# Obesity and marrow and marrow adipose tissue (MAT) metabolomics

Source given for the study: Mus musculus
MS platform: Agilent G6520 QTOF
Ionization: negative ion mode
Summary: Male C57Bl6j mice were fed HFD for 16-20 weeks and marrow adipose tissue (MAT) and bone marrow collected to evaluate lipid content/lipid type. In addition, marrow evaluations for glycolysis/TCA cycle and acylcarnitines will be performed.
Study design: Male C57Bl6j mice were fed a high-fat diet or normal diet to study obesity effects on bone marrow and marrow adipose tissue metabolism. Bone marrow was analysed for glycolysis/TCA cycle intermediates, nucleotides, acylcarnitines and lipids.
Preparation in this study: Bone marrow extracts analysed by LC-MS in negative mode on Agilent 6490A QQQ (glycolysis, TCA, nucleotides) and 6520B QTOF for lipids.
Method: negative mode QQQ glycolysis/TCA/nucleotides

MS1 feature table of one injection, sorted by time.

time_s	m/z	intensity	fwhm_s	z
38	585.344	2.1e3	9	1
38	621.321	1.7e3	9	1
77	585.342	2.7e3	8	1
90	168.988	1.9e3	11	-
91	461.364	4.2e3	6	1
91	572.482	3.1e3	5	-
91	574.484	1.7e3	5	-
94	846.580	1.7e3	7	-
95	843.573	2.0e3	10	-
95	845.587	1.6e3	5	-
96	840.568	4.4e3	8	1
97	697.479	1.7e3	8	1
100	494.326	5.9e3	33	-
100	468.249	3.0e3	34	-
100	493.214	2.4e3	14	-
101	588.263	5.2e3	12	1
101	561.333	4.9e3	22	-
101	461.267	3.1e3	30	-
101	534.306	2.7e3	21	-
101	481.217	2.2e3	6	1
101	495.226	1.7e3	11	-
101	509.343	1.6e3	8	-
102	467.197	3.4e3	12	-
102	249.034	3.2e3	9	-
102	208.934	3.1e3	8	-
102	502.267	2.8e3	7	-
102	612.286	2.2e3	6	1
102	616.289	2.1e3	7	-
102	515.261	1.6e3	7	-
103	529.292	2.9e3	26	-
103	286.911	2.1e3	6	-
104	232.925	4.5e3	5	-
104	172.958	4.5e3	7	-
104	487.281	3.0e3	24	-
104	325.020	1.9e3	6	-
105	197.808	2.1e3	9	-
105	306.076	1.6e3	17	-
106	491.240	2.9e3	14	-
107	431.218	2.6e3	16	1
107	481.222	2.2e3	7	-
107	469.212	1.6e3	9	-
108	528.295	6.0e3	32	-
108	502.273	2.9e3	26	-
108	516.303	2.9e3	30	-
108	542.327	2.4e3	33	-
108	612.299	2.3e3	8	1
108	505.288	1.9e3	13	-
108	495.327	1.8e3	15	-
109	508.342	5.1e3	26	-
109	503.274	2.3e3	15	-
109	546.310	1.8e3	32	-
112	517.270	1.8e3	18	-
113	552.328	5.6e3	31	-
113	538.348	1.7e3	13	-
114	687.552	4.9e3	6	-
114	744.557	4.1e3	14	-
114	526.314	2.9e3	25	-
114	626.346	2.5e3	13	-
114	223.028	2.3e3	21	-
114	486.304	2.1e3	17	-
114	709.502	2.0e3	11	-
114	503.263	2.0e3	7	-
114	747.557	1.9e3	9	-
115	759.569	5.9e3	11	1
115	766.543	5.3e3	16	-
115	790.565	4.9e3	13	1
115	814.557	4.8e3	10	-
115	770.571	4.0e3	13	1
115	391.256	3.8e3	14	1
115	733.548	3.8e3	11	-
115	824.582	3.6e3	13	1
115	568.363	3.6e3	23	-
115	669.484	3.5e3	10	-
115	764.557	3.3e3	11	-
115	765.563	3.1e3	16	-
115	787.598	2.9e3	13	-
115	852.605	2.6e3	11	1
115	892.609	2.5e3	11	1
115	691.482	2.0e3	10	-
115	570.468	1.9e3	13	-
115	755.390	1.7e3	19	-
115	491.256	1.7e3	17	-
115	850.606	1.6e3	8	-
115	856.591	1.6e3	15	-
116	671.476	5.6e3	15	-
116	734.540	4.8e3	14	-
116	789.596	4.5e3	9	-
116	735.530	4.1e3	15	-
116	417.325	3.9e3	12	-
116	802.569	3.5e3	13	1
116	596.526	3.5e3	12	1
116	830.591	3.4e3	10	-
116	782.566	3.3e3	11	-
116	667.473	3.0e3	11	-
116	643.488	2.9e3	14	-
116	239.062	2.7e3	17	-
116	644.500	2.5e3	5	-
116	651.472	2.5e3	11	-
116	544.449	2.1e3	15	-
116	800.569	2.1e3	13	1
